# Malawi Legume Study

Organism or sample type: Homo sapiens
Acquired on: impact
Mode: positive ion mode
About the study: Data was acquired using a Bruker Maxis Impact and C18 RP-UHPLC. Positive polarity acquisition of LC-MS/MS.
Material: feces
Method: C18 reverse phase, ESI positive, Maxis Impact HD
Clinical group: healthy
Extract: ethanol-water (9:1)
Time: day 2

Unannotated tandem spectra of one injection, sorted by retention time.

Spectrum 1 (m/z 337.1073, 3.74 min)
```
- 81.035=9
- 124.058=5
- 125.080=5
- 174.899=6
- 184.039=5
- 197.106=4
- 201.007=6
- 217.976=5
- 247.093=7
- 247.143=5
- 249.015=5
- 261.086=5
- 264.073=5
- 264.128=8
- 266.897=5
- 276.977=6
- 279.164=6
- 291.858=5
- 292.080=5
- 293.039=5
- 299.093=5
- 303.155=5
- 313.118=4
- 315.139=5
- 318.186=5
- 324.141=35
- 328.175=7
- 331.209=5
- 332.926=5
- 335.218=5
- 337.102=100
```

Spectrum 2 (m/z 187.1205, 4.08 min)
```
- 101.988=8
- 114.971=5
- 125.080=7
- 127.091=6
- 143.036=14
- 143.978=7
- 146.996=6
- 163.936=6
- 168.039=8
- 173.112=8
- 181.950=17
- 183.021=6
- 187.119=100
```

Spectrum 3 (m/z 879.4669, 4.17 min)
```
- 145.032=12
- 191.093=8
- 200.969=8
- 291.958=10
- 329.114=9
- 374.190=14
- 390.225=10
- 393.182=8
- 431.278=10
- 434.204=14
- 444.118=8
- 445.230=8
- 449.229=8
- 451.195=10
- 462.255=8
- 492.274=8
- 506.232=14
- 507.235=39
- 508.237=14
- 536.006=9
- 565.664=9
- 586.008=10
- 629.297=15
- 631.315=84
- 632.321=22
- 633.323=13
- 638.254=9
- 644.165=8
- 673.872=11
- 746.451=8
- 789.377=9
- 842.995=10
- 867.764=12
- 877.453=31
- 877.925=10
- 879.471=100
```

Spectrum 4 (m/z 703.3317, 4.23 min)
```
- 196.054=10
- 199.121=10
- 253.133=9
- 288.123=11
- 290.104=16
- 322.133=12
- 323.141=8
- 335.190=7
- 337.153=9
- 353.149=9
- 366.150=9
- 381.141=24
- 382.152=8
- 395.156=11
- 410.102=8
- 411.161=10
- 412.174=7
- 436.162=8
- 453.166=25
- 454.171=31
- 455.151=8
- 455.194=9
- 456.183=25
- 493.108=10
- 496.951=8
- 532.101=7
- 532.615=12
- 534.063=7
- 559.191=10
- 572.490=8
- 577.230=7
- 578.249=57
- 579.255=36
- 580.265=8
- 643.999=17
- 703.327=100
```

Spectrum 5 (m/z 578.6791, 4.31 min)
```
- 80.052=14
- 87.042=11
- 89.059=68
- 102.068=50
- 111.070=8
- 117.090=16
- 124.079=27
- 133.054=10
- 133.086=100
- 142.092=10
- 146.093=30
- 155.098=22
- 159.103=7
- 166.090=21
- 168.106=10
- 175.095=9
- 177.114=60
- 188.079=6
- 193.107=9
- 195.123=6
- 199.126=21
- 210.111=9
- 221.143=9
- 234.150=8
- 239.154=7
- 243.151=17
- 251.080=9
- 256.828=7
- 283.172=9
- 285.835=9
- 364.013=6
- 384.675=6
- 410.675=6
- 558.351=6
- 576.309=7
- 576.984=6
```

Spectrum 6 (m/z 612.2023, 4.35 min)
```
- 89.035=10
- 89.059=73
- 102.069=25
- 111.073=10
- 113.060=12
- 124.080=20
- 133.057=10
- 133.084=100
- 146.094=26
- 155.099=90
- 157.102=12
- 167.091=10
- 168.108=13
- 177.110=33
- 190.117=23
- 198.946=14
- 199.124=30
- 210.115=22
- 216.143=15
- 221.136=30
- 239.149=13
- 243.156=12
- 259.890=10
- 307.173=12
- 309.174=13
- 371.081=10
- 385.995=10
- 414.295=12
- 510.613=14
- 546.068=11
- 554.233=10
- 557.353=18
- 563.098=10
- 569.167=10
- 570.313=10
- 575.349=10
```

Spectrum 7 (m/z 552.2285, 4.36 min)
```
- 89.059=77
- 102.068=29
- 124.081=45
- 133.086=31
- 144.077=11
- 145.031=12
- 146.090=25
- 155.098=10
- 157.086=15
- 168.104=12
- 177.114=31
- 188.103=11
- 196.095=10
- 199.124=11
- 209.079=9
- 221.134=22
- 265.166=10
- 269.117=10
- 341.345=10
- 395.225=15
- 413.232=60
- 414.239=21
- 431.223=10
- 432.236=9
- 449.256=18
- 479.022=11
- 481.261=10
- 493.128=10
- 493.190=43
- 511.204=24
- 512.211=10
- 529.214=100
- 530.219=23
- 531.219=9
- 541.207=9
- 550.392=14
```

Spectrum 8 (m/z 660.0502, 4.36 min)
```
- 80.053=14
- 87.039=20
- 89.059=79
- 102.068=39
- 117.092=18
- 131.070=14
- 133.085=100
- 139.057=10
- 146.096=51
- 147.038=16
- 154.048=10
- 155.099=40
- 156.104=10
- 164.101=12
- 166.094=17
- 168.107=18
- 177.111=22
- 188.101=14
- 199.126=16
- 203.105=11
- 221.140=21
- 227.107=13
- 236.119=11
- 241.135=11
- 245.141=11
- 287.172=10
- 300.148=13
- 309.948=10
- 437.227=13
- 475.158=12
- 572.092=16
- 608.830=13
- 649.877=12
- 657.048=16
- 657.208=10
- 657.356=19
```

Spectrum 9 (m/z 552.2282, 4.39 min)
```
- 124.078=7
- 133.084=13
- 136.915=5
- 168.097=5
- 303.126=5
- 305.911=4
- 349.151=4
- 373.214=7
- 395.223=13
- 401.107=4
- 413.233=50
- 414.235=11
- 431.245=27
- 432.247=4
- 449.263=4
- 493.194=13
- 494.194=7
- 511.204=23
- 512.208=18
- 529.213=100
- 530.215=18
- 531.213=14
- 535.076=4
- 547.214=5
- 552.229=4
```

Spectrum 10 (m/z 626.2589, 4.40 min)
```
- 102.064=4
- 124.075=6
- 133.089=5
- 147.041=4
- 177.053=4
- 177.109=6
- 245.938=10
- 246.924=8
- 267.945=6
- 287.137=4
- 310.958=4
- 336.945=4
- 365.103=5
- 381.321=5
- 455.994=5
- 540.007=6
- 541.010=5
- 558.012=5
- 559.016=10
- 559.594=4
- 593.360=5
- 623.027=100
- 623.405=5
- 624.030=22
- 624.426=4
```

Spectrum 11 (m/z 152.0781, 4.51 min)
```
- 126.052=26
- 129.061=100
- 131.002=17
- 132.035=20
- 133.038=27
- 138.021=13
- 138.069=38
- 141.072=33
- 142.067=56
- 146.030=14
- 150.081=27
```

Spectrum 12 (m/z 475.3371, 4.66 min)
```
- 99.987=11
- 121.101=13
- 125.069=8
- 137.054=10
- 168.898=6
- 177.004=8
- 179.183=10
- 189.038=10
- 197.080=7
- 208.135=6
- 211.089=18
- 221.110=7
- 228.897=6
- 246.201=7
- 273.191=10
- 299.143=6
- 304.922=6
- 328.117=9
- 330.254=13
- 335.254=8
- 353.167=7
- 388.884=7
- 396.159=8
- 402.387=8
- 413.659=6
- 415.400=7
- 424.515=11
- 434.163=7
- 439.709=8
- 444.879=11
- 456.372=12
- 472.298=22
- 473.071=7
- 473.305=7
- 473.777=8
- 475.340=100
```

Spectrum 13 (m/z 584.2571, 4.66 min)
```
- 145.102=14
- 164.089=14
- 186.115=13
- 199.025=36
- 226.069=15
- 227.116=20
- 235.078=20
- 237.105=28
- 257.233=13
- 269.130=14
- 284.140=15
- 287.145=23
- 297.122=100
- 298.124=26
- 299.142=46
- 300.118=14
- 300.149=16
- 313.959=13
- 356.153=17
- 390.206=16
- 399.050=15
- 419.196=17
- 421.184=21
- 435.200=16
- 443.190=15
- 462.201=21
- 465.223=14
- 473.333=13
- 486.713=14
- 490.149=14
- 521.263=14
- 527.433=13
- 530.998=14
- 543.158=14
- 555.370=16
- 584.256=85
```

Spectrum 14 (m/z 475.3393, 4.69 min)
```
- 97.061=6
- 105.034=8
- 185.130=9
- 188.021=9
- 191.146=14
- 212.134=8
- 216.098=9
- 235.972=8
- 241.197=6
- 282.064=8
- 291.208=7
- 330.909=8
- 337.229=9
- 342.253=7
- 362.002=9
- 388.844=8
- 392.195=8
- 409.910=13
- 414.184=12
- 415.318=7
- 416.006=7
- 421.009=8
- 429.209=7
- 432.228=7
- 432.275=8
- 436.225=11
- 439.107=11
- 439.243=7
- 444.360=7
- 450.195=7
- 454.707=9
- 465.184=7
- 467.275=7
- 472.354=9
- 473.355=11
- 475.335=100
```

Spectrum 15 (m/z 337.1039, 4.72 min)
```
- 134.091=6
- 135.118=5
- 136.916=5
- 152.009=5
- 154.984=5
- 159.060=6
- 173.048=4
- 173.133=5
- 180.106=10
- 186.129=4
- 209.000=6
- 241.006=5
- 241.913=6
- 252.166=5
- 255.925=4
- 268.902=13
- 269.016=5
- 289.896=6
- 291.044=5
- 293.025=8
- 294.863=4
- 295.007=4
- 303.088=4
- 303.177=4
- 306.151=4
- 314.144=8
- 316.143=8
- 317.668=6
- 320.167=5
- 324.041=4
- 332.928=4
- 335.205=5
- 337.102=100
```

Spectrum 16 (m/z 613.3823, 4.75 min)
```
- 141.022=16
- 146.050=12
- 147.046=18
- 154.934=15
- 185.133=12
- 195.960=13
- 201.141=12
- 207.785=12
- 213.968=17
- 289.155=17
- 301.144=18
- 323.064=13
- 365.322=14
- 366.318=18
- 383.331=77
- 384.332=29
- 396.231=12
- 401.338=58
- 413.236=29
- 431.251=16
- 455.294=12
- 493.189=50
- 494.188=13
- 511.204=100
- 512.217=19
- 529.168=14
- 529.213=26
- 530.210=18
- 531.446=14
- 539.382=12
- 547.047=14
- 552.214=12
- 565.411=12
- 577.368=23
- 594.055=12
- 611.342=13
```

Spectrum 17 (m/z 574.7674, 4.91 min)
```
- 138.066=12
- 151.008=10
- 163.145=8
- 190.989=10
- 205.172=8
- 206.199=12
- 245.116=12
- 265.022=13
- 266.136=9
- 269.125=8
- 275.949=11
- 279.043=10
- 281.985=8
- 305.952=8
- 317.065=10
- 332.188=12
- 345.163=8
- 362.080=8
- 383.099=13
- 400.140=10
- 425.110=9
- 449.039=11
- 465.178=10
- 471.880=8
- 481.087=22
- 481.378=8
- 506.046=10
- 525.408=9
- 525.928=8
- 563.268=100
- 563.767=53
- 564.263=8
- 565.261=18
- 566.923=8
- 572.284=10
- 574.766=40
```

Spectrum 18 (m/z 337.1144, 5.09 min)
```
- 145.013=61
- 161.094=63
- 174.089=42
- 186.923=53
- 195.018=50
- 208.780=68
- 227.058=74
- 253.837=50
- 254.016=61
- 265.142=58
- 279.069=71
- 295.832=63
- 296.047=55
- 300.221=100
- 301.961=82
- 302.365=55
- 316.146=66
- 317.137=97
- 320.777=76
- 321.233=55
- 330.922=45
- 332.210=53
- 334.002=82
- 335.176=55
- 335.263=68
- 335.302=42
```

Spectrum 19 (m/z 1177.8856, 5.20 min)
```
- 357.279=100
- 358.282=26
- 375.289=11
- 785.591=27
- 786.596=15
- 787.599=5
```

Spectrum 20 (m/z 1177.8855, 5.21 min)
```
- 357.278=100
- 358.282=26
- 375.288=11
- 785.591=35
- 786.595=17
- 787.599=5
```

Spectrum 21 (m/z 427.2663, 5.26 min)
```
- 99.042=6
- 99.984=12
- 109.102=6
- 124.072=7
- 135.107=6
- 142.027=9
- 153.051=7
- 172.947=7
- 197.141=9
- 198.051=9
- 204.941=6
- 211.203=8
- 214.255=8
- 216.065=12
- 254.207=7
- 257.094=7
- 272.113=8
- 277.087=8
- 285.242=100
- 286.242=43
- 288.145=11
- 295.062=6
- 299.127=7
- 301.026=7
- 357.153=7
- 365.943=6
- 366.168=6
- 375.844=7
- 393.139=12
- 394.032=7
- 407.747=6
- 408.101=9
- 408.250=7
- 411.286=10
- 415.222=6
- 427.266=32
```

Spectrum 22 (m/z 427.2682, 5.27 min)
```
- 86.035=8
- 111.115=10
- 135.117=10
- 168.057=8
- 181.085=15
- 183.075=11
- 187.163=10
- 201.191=12
- 208.172=12
- 214.215=12
- 216.045=12
- 232.100=12
- 246.988=8
- 247.086=10
- 252.128=10
- 254.249=17
- 256.112=11
- 274.181=11
- 275.122=11
- 283.021=10
- 285.242=100
- 285.955=8
- 286.244=43
- 287.216=13
- 287.247=13
- 305.076=9
- 316.999=12
- 323.259=10
- 364.953=8
- 365.212=15
- 392.146=8
- 399.172=9
- 403.455=9
- 407.232=9
- 408.249=22
- 409.236=9
```

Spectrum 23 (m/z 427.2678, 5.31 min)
```
- 85.028=19
- 91.056=9
- 111.042=8
- 125.039=8
- 145.108=7
- 165.071=6
- 173.049=6
- 175.151=7
- 177.014=7
- 177.091=15
- 187.939=9
- 191.017=8
- 198.042=8
- 215.180=6
- 232.999=10
- 240.950=8
- 251.155=6
- 253.196=7
- 254.250=7
- 276.277=8
- 283.012=9
- 285.242=100
- 287.251=6
- 339.124=8
- 356.931=7
- 366.997=8
- 373.163=7
- 378.885=7
- 403.962=9
- 407.214=8
- 408.234=6
- 408.274=10
- 409.254=12
- 421.187=8
- 425.220=6
- 427.263=22
```

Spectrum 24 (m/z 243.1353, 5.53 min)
```
- 97.064=10
- 115.077=8
- 137.057=10
- 200.945=13
- 203.943=10
- 204.002=13
- 209.004=7
- 226.168=7
- 227.977=12
- 235.164=8
- 243.135=100
```

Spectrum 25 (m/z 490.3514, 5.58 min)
```
- 79.034=7
- 85.029=7
- 91.053=9
- 105.070=7
- 130.087=9
- 159.121=11
- 164.025=7
- 188.070=6
- 219.945=7
- 241.021=6
- 243.171=6
- 257.140=7
- 261.105=6
- 277.007=6
- 300.905=6
- 315.982=6
- 324.895=7
- 344.070=9
- 346.109=7
- 350.190=7
- 366.431=9
- 377.029=6
- 386.430=11
- 410.443=6
- 418.848=6
- 419.184=17
- 427.162=8
- 428.026=8
- 429.027=10
- 437.178=12
- 451.540=8
- 470.223=7
- 473.287=6
- 484.177=6
- 488.336=14
- 490.348=100
```

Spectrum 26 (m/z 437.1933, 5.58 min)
```
- 78.995=7
- 95.084=8
- 123.115=6
- 133.103=7
- 142.028=6
- 147.077=7
- 155.004=8
- 172.952=5
- 175.122=7
- 187.150=8
- 201.166=8
- 212.069=5
- 225.034=6
- 267.126=6
- 268.258=13
- 270.812=8
- 271.232=6
- 272.049=6
- 273.217=6
- 281.052=8
- 295.139=7
- 297.210=7
- 297.241=6
- 299.258=100
- 300.258=9
- 305.677=5
- 325.913=7
- 332.119=7
- 348.915=7
- 379.087=7
- 401.280=5
- 402.349=6
- 417.657=8
- 419.343=8
- 422.269=20
- 437.195=27
```

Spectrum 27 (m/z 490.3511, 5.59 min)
```
- 79.052=10
- 85.033=11
- 143.081=7
- 145.050=11
- 172.939=8
- 204.107=9
- 206.934=10
- 215.106=9
- 236.225=9
- 242.889=8
- 282.228=11
- 282.881=10
- 299.101=8
- 299.146=8
- 315.697=7
- 358.996=9
- 366.847=7
- 373.931=8
- 376.095=12
- 390.244=9
- 399.030=11
- 409.932=7
- 418.494=10
- 419.179=16
- 426.136=11
- 438.185=8
- 439.471=8
- 444.161=8
- 454.885=8
- 460.111=9
- 472.332=8
- 487.282=9
- 487.554=8
- 488.318=10
- 488.350=14
- 490.349=100
```

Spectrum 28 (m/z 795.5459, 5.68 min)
```
- 142.939=3
- 160.987=2
- 170.010=2
- 170.938=2
- 184.071=2
- 220.065=3
- 234.173=2
- 280.956=2
- 327.092=2
- 333.189=2
- 361.075=2
- 370.295=2
- 422.194=2
- 484.245=2
- 487.167=2
- 503.342=2
- 536.266=3
- 583.971=2
- 603.895=2
- 608.894=3
- 620.779=2
- 651.683=3
- 666.073=2
- 687.783=2
- 710.659=2
- 717.029=2
- 717.110=2
- 730.001=2
- 732.010=2
- 735.716=2
- 737.436=2
- 737.512=2
- 738.596=2
- 760.095=3
- 792.099=2
- 795.542=100
```

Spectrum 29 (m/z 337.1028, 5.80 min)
```
- 81.031=71
- 86.073=57
- 110.997=100
- 130.066=54
- 151.150=77
- 158.923=54
- 171.905=77
- 212.977=66
- 228.908=60
- 237.025=63
- 253.948=97
- 269.135=66
- 284.119=66
- 291.118=97
- 293.156=94
- 294.001=69
- 297.154=71
- 311.176=57
- 319.003=57
- 323.228=57
- 325.379=83
- 325.945=60
```

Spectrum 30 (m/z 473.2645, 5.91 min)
```
- 85.027=17
- 95.086=10
- 130.057=10
- 145.099=16
- 163.113=8
- 164.001=10
- 165.091=9
- 195.005=14
- 203.152=12
- 227.929=9
- 266.911=9
- 268.188=8
- 283.919=8
- 313.245=11
- 313.281=23
- 327.944=8
- 353.150=8
- 365.038=10
- 379.092=8
- 394.238=10
- 395.735=8
- 415.225=27
- 422.708=9
- 427.828=9
- 430.294=9
- 433.037=9
- 433.231=100
- 434.234=12
- 439.365=10
- 440.821=8
- 441.004=11
- 442.728=12
- 456.281=13
- 467.223=18
- 470.325=35
- 471.331=41
```

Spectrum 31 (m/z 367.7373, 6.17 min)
```
- 109.098=12
- 132.010=15
- 139.037=10
- 148.072=10
- 184.071=26
- 228.978=18
- 251.993=11
- 257.147=34
- 258.137=11
- 270.906=9
- 275.106=11
- 275.154=100
- 276.871=14
- 276.899=9
- 277.075=10
- 277.152=42
- 286.163=13
- 287.155=11
- 293.162=28
- 295.152=11
- 296.059=11
- 297.166=13
- 298.168=19
- 299.164=15
- 303.143=25
- 304.177=12
- 306.169=9
- 311.182=10
- 322.154=11
- 348.276=14
- 348.665=10
- 359.181=12
- 360.096=8
- 366.141=15
```

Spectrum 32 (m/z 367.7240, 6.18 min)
```
- 83.088=30
- 122.029=26
- 133.102=32
- 141.868=30
- 147.112=45
- 149.011=39
- 150.041=28
- 184.074=37
- 187.045=26
- 198.969=25
- 208.973=26
- 213.164=25
- 217.993=42
- 219.019=25
- 247.002=24
- 251.914=35
- 257.151=58
- 268.147=43
- 274.016=40
- 275.151=81
- 276.126=28
- 277.060=28
- 277.157=100
- 293.167=39
- 297.167=67
- 303.137=43
- 306.187=25
- 311.168=37
- 315.067=29
- 330.029=31
- 345.168=29
- 365.126=46
```

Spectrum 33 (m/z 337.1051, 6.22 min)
```
- 90.860=6
- 107.081=4
- 112.068=6
- 121.103=4
- 129.048=5
- 154.928=4
- 171.101=7
- 178.132=6
- 179.068=4
- 196.979=4
- 207.101=8
- 209.074=4
- 214.116=5
- 245.961=6
- 250.940=5
- 261.104=4
- 265.260=4
- 271.108=7
- 273.107=6
- 278.292=8
- 282.134=8
- 295.207=4
- 296.132=6
- 296.265=8
- 298.153=4
- 302.981=4
- 303.060=5
- 312.050=4
- 318.084=4
- 331.231=6
- 335.019=5
- 335.226=9
- 337.106=100
```

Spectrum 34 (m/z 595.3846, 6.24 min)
```
- 90.959=6
- 104.106=8
- 136.078=6
- 140.067=4
- 141.866=4
- 155.011=4
- 162.110=4
- 210.123=5
- 222.085=4
- 234.766=6
- 245.033=5
- 279.007=4
- 283.008=7
- 287.995=4
- 303.019=4
- 305.087=7
- 316.178=5
- 328.904=6
- 333.166=4
- 339.298=6
- 353.203=6
- 369.200=5
- 392.248=4
- 396.871=5
- 428.177=6
- 435.151=4
- 509.297=4
- 510.385=6
- 549.253=5
- 565.225=7
- 567.163=4
- 572.005=5
- 577.271=7
- 592.474=4
- 593.328=6
- 595.385=100
```

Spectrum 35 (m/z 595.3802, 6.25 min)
```
- 116.996=2
- 120.967=2
- 123.121=2
- 124.043=2
- 165.103=2
- 180.109=3
- 181.089=2
- 185.023=3
- 226.946=4
- 240.103=2
- 242.291=2
- 244.096=2
- 259.114=4
- 270.881=3
- 275.063=3
- 277.082=3
- 283.024=3
- 292.119=3
- 313.290=2
- 331.216=2
- 335.173=3
- 339.290=3
- 395.162=2
- 397.857=2
- 409.099=2
- 415.224=3
- 452.758=3
- 465.160=2
- 509.269=8
- 511.880=2
- 548.267=3
- 577.828=3
- 583.146=3
- 591.340=3
- 592.477=3
- 595.379=100
```

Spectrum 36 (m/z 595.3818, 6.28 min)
```
- 87.044=1
- 110.102=1
- 197.101=1
- 200.101=1
- 203.054=2
- 216.120=2
- 221.002=1
- 224.064=1
- 232.102=2
- 270.160=1
- 273.089=1
- 275.151=1
- 283.022=2
- 293.206=1
- 316.133=2
- 331.200=1
- 344.178=1
- 347.167=2
- 357.051=2
- 364.128=1
- 371.136=1
- 381.052=1
- 396.689=1
- 410.123=1
- 423.757=2
- 433.225=1
- 434.225=1
- 443.275=1
- 444.205=2
- 484.678=1
- 492.317=1
- 501.254=1
- 509.279=3
- 555.110=1
- 571.820=1
- 595.380=100
```

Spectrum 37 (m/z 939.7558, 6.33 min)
```
- 321.212=8
- 339.222=38
- 340.226=7
- 345.240=7
- 357.232=40
- 358.234=8
- 375.242=20
- 639.489=100
- 640.493=37
- 641.496=9
```

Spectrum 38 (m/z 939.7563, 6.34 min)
```
- 321.212=7
- 339.221=44
- 340.227=11
- 345.237=6
- 357.232=48
- 358.237=11
- 375.242=26
- 639.488=100
- 640.490=38
- 641.492=11
```

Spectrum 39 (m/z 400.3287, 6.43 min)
```
- 85.028=100
- 86.095=15
- 97.107=18
- 111.115=12
- 122.095=10
- 137.135=12
- 144.020=11
- 179.177=9
- 186.962=10
- 196.088=11
- 200.953=13
- 206.924=14
- 210.052=12
- 221.221=10
- 239.234=25
- 245.007=23
- 264.262=11
- 270.922=10
- 275.161=12
- 277.895=12
- 279.000=15
- 283.262=17
- 284.051=10
- 299.146=11
- 319.388=18
- 331.181=14
- 331.219=11
- 335.158=13
- 339.219=12
- 340.359=11
- 372.989=11
- 378.009=12
- 387.255=10
- 397.310=10
- 398.236=14
- 398.323=16
```

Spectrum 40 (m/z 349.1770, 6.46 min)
```
- 77.008=8
- 121.026=9
- 147.113=7
- 149.008=14
- 159.986=8
- 161.132=6
- 181.056=10
- 183.021=7
- 191.996=6
- 213.013=6
- 214.133=6
- 221.151=11
- 248.173=8
- 251.064=10
- 256.941=5
- 297.122=6
- 302.896=7
- 304.900=7
- 305.230=7
- 312.733=7
- 315.131=9
- 319.227=6
- 323.128=11
- 324.133=10
- 330.875=5
- 331.191=11
- 333.324=7
- 345.207=7
- 349.179=100
```
